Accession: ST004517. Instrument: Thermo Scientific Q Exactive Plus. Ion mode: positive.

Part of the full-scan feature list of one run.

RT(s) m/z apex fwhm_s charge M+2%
723 413.2972 5.8e5 3 - -
723 99.0135 5.8e5 3 - -
723 426.3055 3.1e6 5 1 -
723 522.3414 2.7e6 2 1 -
723 409.2790 1.1e6 5 - -
723 654.1212 5.4e5 4 - -
723 435.3108 5.2e5 5 - -
724 357.2785 3.7e6 3 1 -
724 479.3370 6.6e5 5 2 -
724 572.3794 6.5e5 2 - -
725 385.3100 3.9e6 4 1 -
725 135.0803 1.9e6 5 1 -
725 421.3310 1.3e6 2 1 -
725 501.3499 6.7e5 3 2 -
725 523.3632 5.7e5 4 2 -
725 107.0854 5.5e5 7 - -
726 498.3630 1.7e6 7 1 -
726 544.3045 8.5e5 2 - -
727 288.2532 4.2e6 5 1 -
727 273.1846 1.5e6 2 - -
727 583.2548 5.3e5 2 - -
727 302.2146 1.1e6 2 - -
727 316.2845 6.6e5 3 - -
728 485.2675 4.4e6 3 1 -
728 410.2744 6.5e5 5 - -
728 629.3132 5.3e5 5 2 -
729 297.1846 1.3e6 3 - -
729 476.3366 6.3e5 3 - -
729 200.9955 5.8e5 12 - -
730 481.2980 6.0e5 3 - -
730 534.3453 5.6e5 3 - -
730 258.2428 5.3e5 4 - -
730 484.3628 1.1e6 2 - -
730 431.3152 8.4e5 3 - -
730 99.0136 7.7e5 9 - -
730 300.2897 6.6e5 3 - -
731 332.3157 2.9e6 3 - -
731 357.2787 2.9e6 3 1 -
732 607.3004 6.2e5 6 - -
732 563.2744 5.9e5 3 - -
733 319.1901 2.9e6 3 - -
733 832.5929 2.2e6 2 1 -
733 389.2677 1.9e6 4 - -
733 861.6436 1.2e6 4 - -
733 353.2472 1.1e6 3 - -
733 95.0851 8.3e5 2 - -
733 665.3759 8.0e5 4 - -
733 794.4438 5.2e5 4 - -
734 91.0640 4.4e6 2 - -
734 92.7312 4.1e6 3 - -
734 640.3971 3.5e6 3 2 -
734 97.4243 3.3e6 4 - -
734 105.0696 2.7e6 3 - -
734 337.2522 2.5e6 3 - -
734 145.1009 2.2e6 3 - -
734 92.8427 2.0e6 3 - -
734 119.0852 1.8e6 3 - -
734 436.2538 1.8e6 5 2 -
734 92.9559 1.6e6 2 - -
734 115.0540 1.4e6 2 - -
734 131.0853 1.4e6 2 - -
734 133.1009 1.4e6 3 - -
734 159.1166 1.3e6 3 - -
734 454.3520 1.2e6 2 - -
734 117.0697 1.2e6 2 - -
734 431.2760 1.2e6 6 - -
734 118.0649 1.1e6 3 - -
734 409.2943 1.1e6 5 - -
734 93.3168 1.0e6 2 - -
734 313.2159 1.0e6 2 - -
734 107.0855 9.9e5 2 - -
734 452.3368 6.9e5 2 - -
734 780.4430 6.3e5 6 - -
734 81.0691 6.1e5 4 - -
734 504.2400 1.6e6 7 1 40
734 673.3400 6.6e5 6 - -
735 200.2370 2.2e6 5 - -
735 717.3950 1.4e6 4 - -
735 246.1213 1.3e6 6 2 -
735 463.2135 1.3e6 7 1 -
735 706.3905 1.2e6 5 - -
735 750.4164 9.8e5 5 - -
735 695.1325 7.6e5 2 - -
735 695.3833 7.4e5 3 - -
735 426.2908 5.5e5 6 - -
736 256.2633 1.6e6 3 - -
736 709.6339 1.0e6 2 - -
736 110.5216 9.9e5 12 - -
736 651.3569 8.1e5 5 - -
737 687.6207 1.2e6 3 - -
737 424.2899 1.0e6 5 - -
737 654.6016 9.5e5 3 - -
737 818.4391 8.3e5 3 - -
737 665.6073 8.1e5 6 - -
737 698.8778 7.7e5 3 - -
737 803.7630 7.3e5 3 - -
737 687.3694 7.0e5 3 - -
737 651.1051 5.2e5 3 - -
738 773.7431 1.3e6 2 - -
738 803.4277 1.1e6 3 - -
738 759.7364 8.6e5 4 - -
738 774.4126 8.1e5 2 - -
738 788.4182 7.9e5 3 3 -
738 822.7631 7.3e5 4 - -
738 654.8512 7.1e5 2 - -
738 384.2199 6.4e5 4 - -
738 618.3367 5.5e5 4 - -
738 759.4028 1.4e6 4 - -
738 729.7169 1.4e6 3 3 -
738 715.0425 1.3e6 4 3 -
738 744.3921 1.0e6 3 3 -
738 763.7276 9.5e5 4 3 -
738 807.7539 8.0e5 4 - -
738 778.4037 7.6e5 4 3 -
738 646.4722 7.2e5 5 - -
738 793.0780 6.6e5 3 3 -
739 375.2892 1.9e6 2 - -
739 399.3253 1.7e6 5 1 -
739 700.3665 1.7e6 3 3 -
739 685.6921 1.5e6 4 3 -
739 572.3997 1.4e6 8 1 25
739 302.2688 1.2e6 2 - -
739 172.1695 1.1e6 3 - -
739 99.0135 9.0e5 5 - -
739 734.3775 7.9e5 3 3 -
739 258.2790 7.6e5 5 - -
739 749.0523 6.5e5 3 3 -
739 602.4463 6.1e5 6 1 -
739 690.4984 5.8e5 5 - -
740 244.2634 1.3e6 4 - -
740 656.3406 1.3e6 4 3 -
740 671.0162 1.3e6 4 3 -
740 705.0266 1.2e6 3 3 -
740 387.3212 9.7e5 2 - -
740 719.7019 9.7e5 3 3 -
740 304.2842 8.3e5 4 - -
740 486.3445 7.0e5 4 2 -
740 563.3758 6.7e5 6 - -
741 541.3935 1.9e6 8 1 -
741 887.4419 1.5e6 3 2 -
741 453.3052 1.3e6 8 1 -
741 626.9902 1.3e6 3 3 -
741 641.6655 1.2e6 4 3 -
741 690.3512 1.1e6 3 3 -
741 661.0004 1.0e6 4 3 -
741 909.4553 9.9e5 3 2 -
741 931.4680 9.0e5 3 2 -
741 675.6760 8.5e5 5 3 -
741 464.3317 7.7e5 6 2 -
741 442.3186 7.0e5 5 2 -
741 193.0492 6.4e5 5 - -
741 508.3575 6.2e5 4 2 -
741 530.3708 6.2e5 5 - -
741 420.3056 5.8e5 4 - -
741 552.3835 5.7e5 4 - -
741 821.4023 2.3e6 4 2 -
741 843.4155 1.9e6 3 2 -
741 865.4289 1.4e6 3 2 -
741 646.3252 1.1e6 3 3 -
741 612.3142 1.1e6 3 3 -
741 583.2989 1.0e6 6 - -
741 631.6494 9.1e5 3 3 -
741 534.3450 9.0e5 3 1 -
741 916.4444 7.1e5 4 2 -
741 938.4580 5.8e5 5 2 -
741 960.4714 5.4e5 3 - -
742 777.3762 2.6e6 4 2 -
742 799.3896 2.4e6 3 2 -
742 616.9742 9.7e5 3 - -
742 872.4186 9.6e5 4 2 -
742 568.2888 8.9e5 3 - -
742 894.4307 8.6e5 3 2 -
742 602.6329 7.7e5 3 - -
742 484.3111 6.5e5 14 - -
742 587.9580 5.5e5 3 - -
743 711.3370 4.2e6 4 2 -
743 733.3504 3.5e6 3 2 -
743 755.3634 2.9e6 4 2 -
743 806.3788 1.6e6 4 2 -
743 828.3919 1.5e6 3 2 -
743 850.4048 1.3e6 4 2 -
743 702.8240 8.4e5 3 - -
743 724.8377 8.2e5 4 - -
743 214.2527 8.0e5 8 - -
743 298.2739 7.9e5 2 - -
743 694.3107 7.7e5 3 2 -
744 667.3109 4.5e6 3 2 -
744 595.1438 4.4e6 3 1 -
744 689.3240 4.2e6 4 2 -
744 324.1296 3.6e6 4 2 -
744 645.2981 3.6e6 4 2 -
744 615.3142 3.5e6 6 1 -
744 344.6429 3.1e6 4 2 -
744 468.2473 2.7e6 4 1 -
744 180.1016 2.6e6 4 - -
744 612.1701 2.6e6 3 1 -
744 291.1700 2.2e6 4 1 -
744 740.3403 2.1e6 3 2 -
744 762.3529 2.0e6 3 2 -
744 784.3661 1.7e6 4 2 -
744 658.7983 1.3e6 3 2 -
744 577.1334 1.3e6 3 - -
744 382.2430 1.3e6 5 - -
744 680.8115 9.6e5 4 - -
744 650.2846 9.4e5 3 2 -
744 149.0231 9.3e5 6 - -
744 672.2984 9.3e5 3 2 -
744 636.7846 8.8e5 3 - -
744 345.6437 8.3e5 4 - -
744 333.1348 8.1e5 4 2 -
744 606.2586 7.4e5 3 - -
744 628.2717 7.3e5 5 1 -
744 166.0860 5.6e5 5 - -
744 97.4242 5.6e5 5 - -
744 120.0806 5.4e5 5 - -
745 647.2515 4.0e6 6 1 19
745 623.2847 3.0e6 3 2 -
745 696.3135 2.7e6 3 2 -
745 718.3271 2.7e6 4 2 -
745 674.3007 2.2e6 4 2 -
745 417.3357 1.9e6 5 - -
745 251.1276 1.7e6 2 - -
745 470.3833 1.2e6 9 1 -
745 1096.4575 1.1e6 4 1 -
745 498.3265 1.0e6 9 1 -
745 1140.4842 9.9e5 3 - -
745 556.3626 9.2e5 2 - -
745 614.7717 5.9e5 3 2 -
745 576.3357 5.5e5 3 - -
745 652.2876 1.6e6 4 2 -
745 639.1698 1.6e6 3 - -
745 1008.4055 1.5e6 3 1 -
745 1052.4315 1.4e6 3 1 -
745 656.1962 1.4e6 3 - -
745 579.2592 1.3e6 3 2 -
745 601.2716 1.3e6 3 2 -
746 264.1318 3.1e6 3 - -
746 876.3270 2.1e6 3 1 -
746 920.3528 2.1e6 3 1 -
746 832.3009 2.1e6 3 1 -
746 964.3793 1.7e6 4 1 -
746 630.2749 1.4e6 4 2 -
746 788.2751 1.4e6 3 1 -
746 557.2460 1.2e6 3 2 -
746 410.2380 1.1e6 5 - -
746 744.2491 1.1e6 3 - -
746 608.2622 1.0e6 3 2 -
746 346.3314 1.0e6 2 - -
746 535.2326 9.1e5 2 - -
746 633.3558 7.8e5 2 - -
746 793.2301 7.7e5 2 - -
746 586.2491 7.7e5 3 2 -
746 492.3677 7.6e5 2 - -
746 258.2791 7.0e5 4 - -
746 1022.3845 6.8e5 3 - -
746 522.3779 6.1e5 3 - -
746 1066.4105 6.1e5 3 - -
746 513.2196 6.0e5 3 - -
746 749.2043 5.5e5 3 - -
746 700.2217 5.3e5 4 - -
747 358.2949 4.0e6 3 1 -
747 481.2978 7.9e5 9 1 -
747 564.2356 7.5e5 3 2 -
747 978.3584 7.0e5 4 1 -
747 890.3065 6.9e5 3 - -
747 542.2226 6.4e5 3 - -
747 934.3327 5.7e5 4 1 -
748 298.2740 4.5e6 3 - -
748 272.2946 1.2e6 2 - -
748 286.2740 1.0e6 3 - -
748 258.1341 7.0e5 2 - -
748 217.1075 5.6e5 2 - -
749 343.2630 1.4e6 2 - -
749 453.3569 1.1e6 3 - -
749 341.2586 8.8e5 2 - -
749 437.1931 1.9e6 3 1 -
749 272.2583 1.5e6 3 - -
749 119.0855 1.0e6 2 - -
749 556.3628 9.1e5 4 - -
750 484.3475 3.5e6 5 1 5
750 467.3210 9.9e5 5 - -
750 389.2684 7.5e5 3 - -
751 556.4049 2.0e6 7 1 -
751 315.2529 1.5e6 3 - -
751 297.2423 1.4e6 3 - -
751 401.3372 1.1e6 2 1 -
751 279.2318 6.4e5 3 - -
752 396.2589 3.2e6 4 1 -
752 289.2928 8.0e5 8 - -
752 237.2324 5.2e5 7 - -
753 286.3102 4.0e6 3 1 -
753 327.0078 2.5e6 5 1 97
753 331.0019 7.8e5 5 - -
754 346.3313 2.8e6 3 1 -
754 431.3150 2.0e6 3 - -
754 484.3627 1.8e6 3 - -
754 413.3046 5.8e5 3 - -
755 488.2450 1.9e6 4 - -
755 468.3159 1.1e6 5 1 -
755 255.1952 7.9e5 4 - -
755 581.4048 7.3e5 4 2 -
755 390.3572 6.4e5 3 - -
756 288.2895 4.5e6 8 - -
756 339.2679 1.7e6 3 - -
756 371.3263 1.5e6 3 - -
756 515.3649 8.3e5 5 2 -
756 258.2790 7.9e5 5 - -
756 559.3917 7.4e5 4 2 -
756 537.3782 7.3e5 5 2 -
756 803.5415 2.9e6 2 - -
756 486.2292 2.1e6 4 1 -
756 234.6133 1.5e6 3 - -
756 440.3364 1.4e6 3 - -
756 337.2519 1.1e6 2 - -
756 417.3358 1.0e6 5 - -
756 493.3524 9.0e5 5 2 -
756 471.3394 7.1e5 6 2 -
756 246.1213 5.7e5 3 - -
756 527.2556 5.6e5 4 1 -
757 255.1265 3.2e6 3 2 -
757 376.2590 2.1e6 3 1 -
757 265.1318 1.5e6 3 2 -
757 243.6186 1.0e6 3 - -
757 449.3262 9.1e5 6 2 -
757 316.2845 6.4e5 4 - -
757 529.2557 6.2e5 3 - -
757 273.1370 5.9e5 3 - -
757 266.1296 5.5e5 3 - -
757 427.3131 5.4e5 4 2 -
757 748.5397 5.3e5 5 - -
758 360.3104 2.1e6 3 - -
758 704.5143 6.8e5 5 1 -
758 396.3104 5.8e5 2 - -
759 110.5216 2.4e6 42 - -
759 630.4412 1.2e6 9 1 -
759 299.2691 7.8e5 2 - -
760 144.9820 2.3e6 26 - -
760 298.2738 8.8e5 4 - -
760 660.4880 7.5e5 6 1 -
761 490.1697 2.1e6 5 1 -
761 473.1433 1.3e6 4 - -
761 482.3313 1.2e6 5 1 -
761 272.2944 8.4e5 7 - -
761 111.9682 7.5e5 41 - -
762 99.5121 3.0e6 41 - -
762 92.0368 2.2e6 50 - -
762 413.3045 1.4e6 5 1 -
762 100.5098 1.2e6 62 - -
762 135.0786 7.6e5 5 - -
762 395.2939 7.3e5 6 - -
762 709.4134 6.0e5 5 - -
762 108.5174 5.9e5 68 - -
762 131.9741 5.3e5 45 - -
763 714.4923 3.3e6 4 1 -
763 700.4768 2.2e6 2 - -
763 599.4353 1.9e6 6 1 8
763 107.5172 5.8e5 35 - -
763 730.5239 5.4e5 3 - -
763 939.4352 5.2e5 4 2 -
764 119.0834 4.2e6 3 - -
764 397.2003 3.7e6 3 1 -
764 446.1436 3.1e6 3 1 -
764 94.0477 2.9e6 2 - -
764 165.0755 2.5e6 2 - -
764 460.2685 2.4e6 7 1 -
764 107.0853 2.3e6 3 - -
764 295.1172 2.3e6 3 - -
764 490.3517 2.3e6 2 - -
764 91.0540 2.1e6 4 - -
764 511.3467 2.1e6 5 1 -
764 883.3328 2.0e6 2 - -
764 244.0742 1.6e6 4 2 -
764 94.1591 1.4e6 2 - -
764 133.0647 1.3e6 2 - -
764 264.5871 1.3e6 4 - -
764 621.4171 1.2e6 6 1 -
764 458.2530 1.2e6 3 - -
764 276.0952 1.2e6 3 - -
764 542.3523 1.0e6 5 1 -
764 335.0571 9.3e5 2 - -
764 858.3742 8.7e5 4 2 -
764 533.3280 8.0e5 5 1 -
764 283.0484 8.0e5 3 - -
764 236.0687 7.7e5 4 - -
764 917.4230 7.6e5 3 2 -
764 105.0696 7.4e5 2 - -
764 94.5983 7.1e5 2 - -
764 129.0543 6.6e5 3 - -
764 924.4127 6.5e5 5 2 -
764 103.8010 6.4e5 2 - -
764 256.2268 5.8e5 6 - -
764 113.0165 5.4e5 71 - -
764 867.3696 5.4e5 5 1 -
764 902.3991 5.2e5 3 2 -
764 515.1351 1.6e6 5 1 19
764 556.3680 1.3e6 5 1 -
764 262.5353 9.7e5 3 - -
764 873.3968 9.4e5 3 2 -
764 256.5820 9.3e5 3 - -
764 851.8857 8.5e5 5 - -
